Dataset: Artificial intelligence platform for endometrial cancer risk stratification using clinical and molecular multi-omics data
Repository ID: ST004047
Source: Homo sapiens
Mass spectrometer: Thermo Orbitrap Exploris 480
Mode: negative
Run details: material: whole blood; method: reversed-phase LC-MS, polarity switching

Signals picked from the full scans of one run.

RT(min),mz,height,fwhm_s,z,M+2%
6.21,216.966,7.6e5,4,-,-
6.21,307.119,7.6e5,6,-,-
6.21,205.051,7.5e5,4,-,-
6.21,694.287,6.6e5,6,1,-
6.22,411.184,6.6e6,4,1,6
6.22,415.124,2.0e6,7,1,-
6.22,260.007,1.4e6,8,-,-
6.22,541.009,1.0e6,9,-,-
6.22,298.000,9.6e5,4,-,-
6.22,437.106,8.1e5,7,1,-
6.23,605.238,2.5e6,4,1,10
6.23,629.354,1.2e6,4,1,-
6.23,212.078,9.3e5,5,2,-
6.23,627.219,7.0e5,4,1,-
6.23,221.956,7.0e5,3,-,-
6.23,223.954,6.6e5,4,-,-
6.25,154.990,5.0e6,4,1,35
6.25,429.231,1.6e6,6,1,-
6.25,484.733,1.6e6,7,2,-
6.25,613.359,1.1e6,4,1,-
6.26,514.284,1.2e6,4,-,-
6.26,329.161,8.9e5,4,-,-
6.26,622.323,6.4e5,7,1,-
6.27,310.658,1.9e6,11,2,-
6.27,183.139,1.7e6,3,1,-
6.27,319.663,8.3e5,5,-,-
6.27,352.086,8.2e5,4,1,-
6.27,205.942,6.4e5,4,-,-
6.28,215.129,3.3e6,4,1,-
6.28,626.354,1.7e6,4,1,-
6.28,174.002,8.2e5,24,-,-
6.29,481.208,1.2e6,8,1,-
6.30,280.097,2.7e6,9,2,-
6.30,163.076,2.2e6,4,1,-
6.30,345.228,7.6e5,3,-,-
6.31,222.113,3.5e6,4,1,-
6.31,446.291,1.8e6,5,1,-
6.31,336.657,1.4e6,7,2,-
6.31,173.118,9.1e5,4,-,-
6.31,443.171,8.2e5,5,1,-
6.31,463.234,6.5e5,9,-,-
6.31,199.134,6.3e5,5,-,-
6.31,464.182,6.2e5,5,-,-
6.32,157.087,4.3e6,4,1,-
6.32,311.666,2.2e6,5,2,-
6.32,232.059,2.0e6,11,-,-
6.32,193.123,1.0e6,4,-,-
6.32,268.080,7.0e5,4,-,-
6.32,624.339,6.8e5,5,-,-
6.33,415.197,5.2e6,4,1,-
6.33,443.211,2.2e6,5,1,-
6.33,335.126,1.6e6,5,1,-
6.33,237.113,1.5e6,5,-,-
6.33,448.307,1.1e6,4,1,-
6.33,437.179,1.1e6,4,-,-
6.33,511.218,9.3e5,4,-,-
6.33,415.216,8.0e5,4,-,-
6.34,221.082,1.8e6,4,1,-
6.34,663.230,1.7e6,4,1,-
6.34,327.154,1.6e6,4,1,-
6.34,459.141,1.0e6,4,1,-
6.34,797.661,9.4e5,4,1,-
6.34,310.163,9.4e5,3,-,-
6.34,331.191,7.9e5,4,-,-
6.34,149.061,6.9e5,3,-,-
6.36,324.179,4.7e6,4,1,-
6.36,629.225,4.7e6,5,1,-
6.36,225.150,4.7e6,4,1,-
6.36,349.039,2.1e6,4,1,-
6.36,359.080,1.8e6,4,1,-
6.36,224.166,1.2e6,3,-,-
6.36,300.135,1.1e6,3,-,-
6.36,211.036,1.1e6,4,-,-
6.36,346.161,9.8e5,3,-,-
6.36,407.280,9.5e5,4,1,-
6.36,651.207,7.7e5,9,1,-
6.36,181.160,7.6e5,3,-,-
6.36,507.224,7.2e5,5,1,-
6.36,187.134,6.8e5,5,-,-
6.36,507.341,6.2e5,3,-,-
6.37,226.181,2.8e6,3,-,-
6.37,286.202,2.4e6,3,1,-
6.37,289.169,2.0e6,3,1,32
6.37,316.188,2.0e6,4,-,-
6.37,313.213,1.4e6,3,1,-
6.37,643.369,1.0e6,6,1,-
6.37,412.210,8.9e5,6,2,-
6.38,263.628,5.7e6,5,2,-
6.38,365.143,2.5e6,4,1,-
6.38,386.212,9.2e5,6,-,-
6.38,441.176,8.5e5,5,-,-
6.39,515.286,3.6e6,5,1,6
6.39,231.051,1.5e6,9,2,-
6.39,387.185,1.3e6,4,1,-
6.39,103.040,1.2e6,57,-,-
6.39,421.155,1.2e6,4,1,29
6.39,189.056,1.1e6,3,-,-
6.39,231.033,1.0e6,4,-,-
6.39,209.118,8.2e5,6,-,-
6.40,505.265,5.0e6,4,1,-
6.40,223.098,2.3e6,4,1,-
6.40,267.123,1.4e6,5,1,-
6.40,527.220,1.2e6,7,2,-
6.40,179.108,1.1e6,4,-,-
6.40,527.248,1.0e6,5,-,-
6.40,451.070,9.6e5,4,1,-
6.40,277.144,7.4e5,3,-,-
6.40,676.337,6.3e5,4,-,-
6.40,478.198,6.2e5,5,-,-
6.41,227.129,7.1e6,7,1,-
6.41,249.111,1.3e6,7,-,-
6.41,252.197,1.2e6,4,-,-
6.41,318.168,6.8e5,4,-,-
6.42,213.086,4.0e6,5,2,-
6.42,487.343,2.5e6,4,1,-
6.42,183.139,1.7e6,5,1,-
6.42,427.179,1.4e6,5,1,-
6.42,237.077,8.3e5,3,-,-
6.42,457.119,6.9e5,3,-,-
6.43,301.119,2.8e6,5,1,-
6.43,353.160,7.5e5,3,-,-
6.44,319.663,1.3e6,5,2,-
6.44,431.119,1.0e6,9,1,-
6.44,495.224,9.3e5,5,1,-
6.44,594.365,8.1e5,3,1,-
6.44,491.228,7.7e5,5,1,-
6.45,349.111,1.4e6,4,-,-
6.45,427.197,1.3e6,4,1,-
6.45,640.333,7.4e5,5,1,-
6.45,343.662,6.6e5,5,-,-
6.47,464.301,6.2e6,4,1,6
6.47,121.029,3.9e6,14,-,-
6.47,446.291,1.9e6,3,1,-
6.47,305.023,1.5e6,89,-,-
6.47,213.149,1.5e6,4,-,-
6.47,247.072,1.3e6,7,2,-
6.47,387.026,1.2e6,37,-,-
6.47,451.177,1.2e6,5,1,-
6.47,499.291,9.2e5,4,1,-
6.47,295.838,9.0e5,4,-,-
6.47,227.038,7.1e5,4,-,-
6.47,606.328,7.0e5,5,1,-
6.48,495.203,2.0e6,4,1,-
6.48,312.127,1.8e6,4,1,-
6.48,498.178,1.6e6,4,1,-
6.48,454.151,1.2e6,4,-,-
6.48,411.184,1.2e6,9,1,-
6.48,595.219,1.0e6,5,1,-
6.48,191.144,7.4e5,7,-,-
6.48,278.916,6.8e5,4,-,-
6.48,474.285,6.3e5,4,1,-
6.49,280.613,1.1e6,6,2,-
6.50,188.111,2.1e6,4,-,-
6.50,236.079,1.3e6,4,-,-
6.50,431.138,8.6e5,4,1,-
6.50,197.118,8.0e5,4,-,-
6.51,180.103,2.0e6,4,-,-
6.51,631.241,9.0e5,6,1,-
6.52,329.233,3.0e6,5,1,-
6.52,287.612,1.5e6,10,-,-
6.52,199.134,1.0e6,5,-,-
6.52,327.099,7.9e5,5,-,-
6.53,327.652,2.5e6,5,2,-
6.53,429.213,7.3e5,4,-,-
6.53,381.138,6.5e5,4,-,-
6.54,509.275,7.1e5,5,1,-
6.55,331.176,1.8e6,4,1,-
6.57,211.134,2.5e6,9,-,-
6.57,550.246,2.1e6,5,1,-
6.57,513.270,9.0e5,4,-,-
6.57,304.630,8.8e5,3,-,-
6.57,269.078,7.9e5,3,-,-
6.57,515.286,7.4e5,7,-,-
6.57,275.126,6.4e5,3,-,-
6.58,253.144,4.6e6,4,-,-
6.58,115.076,2.6e6,26,-,-
6.58,273.111,2.4e6,3,-,-
6.58,583.312,2.4e6,9,1,-
6.58,429.195,1.8e6,4,1,-
6.58,207.139,1.8e6,4,-,-
6.58,163.076,1.2e6,7,-,-
6.58,273.171,9.1e5,5,-,-
6.58,215.165,8.6e5,5,-,-
6.59,528.263,4.5e6,5,1,-
6.59,530.309,4.3e6,4,1,-
6.59,323.134,7.8e5,15,-,-
6.60,710.388,4.0e6,3,1,-
6.60,412.210,3.9e6,6,2,-
6.60,732.369,2.2e6,3,1,-
6.60,297.051,2.1e6,5,-,-
6.60,829.200,2.0e6,3,1,-
6.60,221.082,1.9e6,4,-,-
6.60,533.284,1.9e6,4,-,-
6.60,425.080,1.7e6,6,1,-
6.60,339.017,1.6e6,3,-,-
6.60,647.235,1.4e6,4,1,-
6.60,514.285,1.3e6,3,-,-
6.60,301.203,1.2e6,5,-,-
6.60,630.115,1.1e6,3,-,-
6.60,281.139,9.4e5,3,-,-
6.60,606.076,9.0e5,4,-,-
6.60,561.111,8.8e5,3,-,-
6.60,299.048,7.8e5,4,-,-
6.60,149.097,7.6e5,3,-,-
6.60,273.145,6.4e5,3,-,-
6.61,347.186,2.3e6,5,1,-
6.61,807.219,1.8e6,3,1,-
6.61,177.092,1.8e6,4,-,-
6.61,277.048,1.6e6,4,-,-
6.61,727.330,1.1e6,3,-,-
6.61,321.095,1.1e6,4,-,-
6.61,359.051,1.1e6,5,-,-
6.61,307.129,1.0e6,4,-,-
6.61,539.126,8.6e5,3,-,-
6.61,337.060,6.6e5,4,-,-
6.62,435.134,5.6e6,5,1,31
6.62,83.025,3.0e6,43,-,-
6.62,346.052,2.8e6,6,1,-
6.62,391.144,1.4e6,5,-,-
6.62,457.116,1.3e6,5,1,-
6.62,302.122,1.1e6,3,-,-
6.62,311.186,8.4e5,6,-,-
6.62,547.252,7.9e5,5,-,-
6.62,373.132,7.7e5,3,-,-
6.63,415.216,4.4e6,4,1,-
6.63,371.190,3.8e6,4,1,-
6.63,179.071,3.0e6,3,-,-
6.63,183.102,2.3e6,5,-,-
6.63,405.264,1.9e6,5,1,-
6.63,197.155,1.7e6,5,-,-
6.63,263.127,1.4e6,3,-,-
6.63,329.062,1.1e6,5,-,-
6.63,319.032,1.0e6,5,-,-
6.63,209.154,9.5e5,5,-,-
6.63,405.228,9.4e5,3,-,-
6.64,239.128,2.4e6,6,-,-
6.64,223.095,1.8e6,3,-,-
6.64,507.083,6.3e5,6,-,-
6.64,119.087,6.2e5,4,-,-
6.65,539.249,4.8e6,4,1,7
6.65,497.275,4.3e6,4,1,-
6.65,223.134,2.4e6,4,1,-
6.65,407.280,2.3e6,5,1,-
6.65,229.054,1.8e6,4,-,-
6.65,593.294,1.2e6,3,1,-
6.65,245.139,9.9e5,3,-,-
6.65,337.142,6.3e5,3,-,-
6.66,211.036,2.1e6,3,-,-
6.66,221.118,2.0e6,3,-,-
6.66,561.231,1.0e6,3,-,-
6.66,389.233,1.0e6,3,-,-
6.66,477.186,1.0e6,9,-,-
6.66,211.095,9.5e5,3,-,-
6.66,385.205,7.8e5,3,-,-
6.66,498.164,7.5e5,3,-,-
6.68,349.167,3.3e6,7,2,-
6.68,256.192,1.6e6,3,-,-
6.68,695.362,9.8e5,3,-,-
6.68,305.023,9.8e5,5,-,-
6.68,237.149,6.4e5,5,-,-
6.69,565.301,5.2e6,6,1,-
6.69,429.177,1.2e6,4,-,-
6.69,327.218,1.0e6,6,-,-
6.69,381.174,1.0e6,7,-,-
6.69,653.222,9.9e5,5,-,-
6.69,587.283,9.8e5,7,-,-
6.69,324.904,7.7e5,3,-,-
6.70,610.359,6.3e6,5,1,-
6.70,631.240,4.9e6,5,1,-
6.70,293.116,1.3e6,7,-,-
6.70,527.250,9.6e5,5,-,-
6.70,351.145,6.4e5,3,-,-
6.71,599.250,5.3e6,5,1,-
6.71,321.171,3.8e6,4,1,-
6.71,121.029,3.7e6,11,-,-
6.71,263.121,2.0e6,6,-,-
6.71,427.114,1.1e6,5,-,-
6.71,187.134,1.0e6,3,-,-
6.71,479.172,9.7e5,3,-,-
6.71,285.170,7.0e5,5,-,-
6.72,257.129,5.6e6,4,1,-
6.72,621.232,3.5e6,5,1,-
6.72,735.323,2.6e6,3,1,-
6.72,91.791,2.1e6,3,-,-
6.72,323.101,2.0e6,5,-,-
6.72,967.416,1.7e6,3,-,-
6.72,643.214,1.5e6,5,1,-
6.72,793.376,1.2e6,3,-,-
6.72,525.270,9.5e5,3,-,-
6.72,629.240,9.2e5,4,-,-
6.72,734.142,7.9e5,3,-,-
6.72,275.126,7.1e5,11,-,-
6.72,344.008,6.3e5,5,-,-
6.72,277.180,6.2e5,5,-,-
6.73,253.144,6.6e6,5,1,-
6.73,397.169,6.3e6,5,1,-
6.73,116.928,5.3e6,11,-,-
6.73,531.164,2.4e6,5,-,-
6.73,435.147,2.1e6,5,-,-
6.73,193.087,1.7e6,3,-,-
6.73,298.943,1.3e6,4,-,-
6.73,315.181,9.7e5,4,-,-
6.73,173.118,9.7e5,3,-,-
6.73,215.165,9.6e5,5,-,-
6.73,134.895,8.7e5,3,-,-
6.73,214.123,7.6e5,4,-,-
6.73,229.098,7.4e5,6,-,-
6.73,281.118,7.2e5,8,-,-
6.73,517.148,7.0e5,3,-,-
6.73,335.223,6.9e5,5,-,-
6.73,613.167,6.7e5,6,-,-
6.74,425.117,3.0e6,5,1,-
6.74,225.561,2.5e6,7,-,-
6.74,96.960,1.4e6,7,-,-
6.74,233.067,1.2e6,9,-,-
6.74,526.248,1.2e6,5,-,-
6.74,198.150,1.2e6,7,-,-
6.75,498.290,4.3e6,4,-,-
6.75,476.182,3.6e6,5,-,-
6.75,411.184,3.2e6,5,-,-
6.75,351.163,2.7e6,7,-,-
6.75,432.193,2.3e6,5,-,-
6.75,449.131,2.0e6,7,-,-
6.75,854.448,1.7e6,3,-,-
6.75,742.410,1.5e6,3,1,-
6.75,566.333,1.3e6,3,-,-
6.75,832.466,1.1e6,3,-,-
6.75,549.279,1.0e6,4,-,-
6.75,497.239,9.9e5,4,-,-
6.75,459.141,9.0e5,3,-,-
6.75,498.165,8.6e5,3,-,-
6.76,115.921,5.5e6,44,-,-
6.76,546.304,5.5e6,5,1,-
6.76,513.270,2.8e6,5,1,-
6.76,641.354,2.2e6,3,-,-
6.76,247.095,1.9e6,5,-,-
6.76,166.095,1.9e6,5,-,-
6.76,434.266,1.9e6,3,-,-
6.76,591.318,1.6e6,4,1,-
6.76,393.264,1.5e6,3,-,-
6.76,426.883,1.2e6,4,-,-
6.76,663.230,1.2e6,5,-,-
6.76,265.063,1.0e6,6,-,-
6.77,385.238,6.8e6,4,1,-
6.77,647.235,3.9e6,7,1,-
6.77,424.885,2.9e6,3,-,-
6.77,267.121,2.0e6,4,-,-
6.77,422.887,1.3e6,3,-,-
6.77,367.227,1.1e6,3,-,-
6.77,276.618,8.3e5,9,-,-
6.77,345.155,7.6e5,3,-,-
6.77,363.163,7.1e5,11,-,-
6.77,461.239,6.7e5,4,-,-
6.77,471.113,6.5e5,5,-,-
6.77,337.155,6.3e5,5,-,-
6.79,232.059,5.0e6,8,2,-
6.79,627.374,4.0e6,6,1,14
6.79,254.090,3.7e6,7,2,-
6.79,167.108,3.2e6,3,-,-
6.79,615.245,2.9e6,5,1,-
6.79,270.096,2.5e6,4,-,-
6.79,581.240,1.6e6,4,1,-
6.79,407.280,1.5e6,4,-,-
6.79,395.153,1.1e6,4,-,-
6.79,509.239,1.1e6,4,-,-
6.79,405.264,8.9e5,7,-,-
6.79,669.217,8.5e5,7,-,-
6.79,309.101,8.2e5,3,-,-
6.79,139.113,7.4e5,4,-,-
6.80,624.338,6.4e6,7,1,7
6.80,225.025,5.9e6,3,-,-
6.80,244.908,5.8e6,5,1,93
6.80,240.058,3.2e6,3,-,-
6.80,241.056,3.0e6,3,-,-
6.80,646.320,2.4e6,7,1,-
6.80,348.275,1.3e6,4,-,-
6.80,212.078,9.7e5,5,-,-
6.81,397.205,4.9e6,4,1,-
6.81,469.226,4.8e6,4,1,-
6.81,231.059,3.6e6,8,2,-
6.81,443.156,3.4e6,5,1,-
6.81,509.275,3.4e6,4,1,-
6.81,248.902,1.6e6,5,-,-
6.81,288.619,1.2e6,5,2,-
6.81,587.326,7.7e5,4,-,-
6.82,220.941,4.2e6,5,1,62
6.82,528.294,1.2e6,3,-,-
6.82,611.342,1.0e6,3,-,-
6.82,326.141,7.3e5,7,-,-
6.82,465.137,6.8e5,5,-,-
6.82,472.292,6.4e5,3,-,-
6.83,567.317,6.5e6,8,1,8
6.83,660.342,2.3e6,5,1,-
6.83,359.124,2.1e6,4,-,-
6.83,311.223,1.4e6,6,-,-
6.83,244.138,1.4e6,9,-,-
6.83,589.299,1.3e6,10,1,-
6.83,485.327,1.3e6,4,1,-
6.83,78.959,8.6e5,64,-,-
6.84,478.198,3.7e6,4,1,8
